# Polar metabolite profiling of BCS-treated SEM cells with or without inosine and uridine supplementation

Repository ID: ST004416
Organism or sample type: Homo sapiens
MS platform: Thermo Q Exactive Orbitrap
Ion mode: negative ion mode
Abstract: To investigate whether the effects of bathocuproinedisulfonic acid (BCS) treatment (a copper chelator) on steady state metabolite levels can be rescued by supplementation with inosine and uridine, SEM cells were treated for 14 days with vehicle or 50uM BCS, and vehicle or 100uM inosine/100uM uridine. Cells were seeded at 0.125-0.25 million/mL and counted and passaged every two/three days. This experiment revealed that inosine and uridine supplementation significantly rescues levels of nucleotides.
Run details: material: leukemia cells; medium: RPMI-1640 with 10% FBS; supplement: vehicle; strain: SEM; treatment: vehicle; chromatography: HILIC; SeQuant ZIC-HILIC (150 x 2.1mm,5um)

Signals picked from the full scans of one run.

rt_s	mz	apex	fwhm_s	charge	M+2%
621	164.029	2.0e5	17	-	-
621	188.982	1.9e5	20	-	-
621	319.044	1.7e5	10	-	-
621	159.031	1.3e5	10	-	-
621	407.082	1.3e5	14	-	-
621	247.046	1.2e5	27	-	-
621	82.030	1.2e5	17	-	-
622	172.959	2.5e5	9	-	-
622	399.042	1.4e5	12	-	-
622	140.036	1.3e5	12	-	-
622	86.025	1.1e5	22	-	-
622	115.078	7.6e4	34	-	-
623	81.046	1.2e5	22	-	-
623	139.995	1.2e5	12	-	-
623	200.998	1.2e5	31	-	-
623	114.021	1.0e5	21	-	-
623	100.007	6.8e4	10	-	-
624	132.032	1.3e6	14	-	-
624	178.993	1.7e5	43	-	-
624	465.088	1.1e5	34	-	-
625	372.003	1.7e5	17	-	-
625	260.992	1.4e5	9	-	-
625	156.014	1.1e5	21	-	-
625	112.005	9.8e4	54	-	-
625	188.021	9.8e4	14	-	-
627	241.012	3.9e5	15	-	-
627	175.087	8.0e4	66	-	-
627	201.041	7.4e4	7	-	-
627	348.026	7.1e4	10	-	-
628	423.253	2.3e5	13	-	-
628	406.044	8.9e4	16	-	-
629	170.011	1.3e5	36	-	-
629	91.022	1.3e5	47	-	-
629	123.903	1.1e5	50	-	-
629	177.041	9.9e4	35	-	-
630	426.031	2.3e5	26	-	-
630	175.018	1.8e5	17	-	-
630	409.031	1.4e5	14	-	-
630	261.061	1.4e5	34	-	-
630	461.056	1.3e5	33	-	-
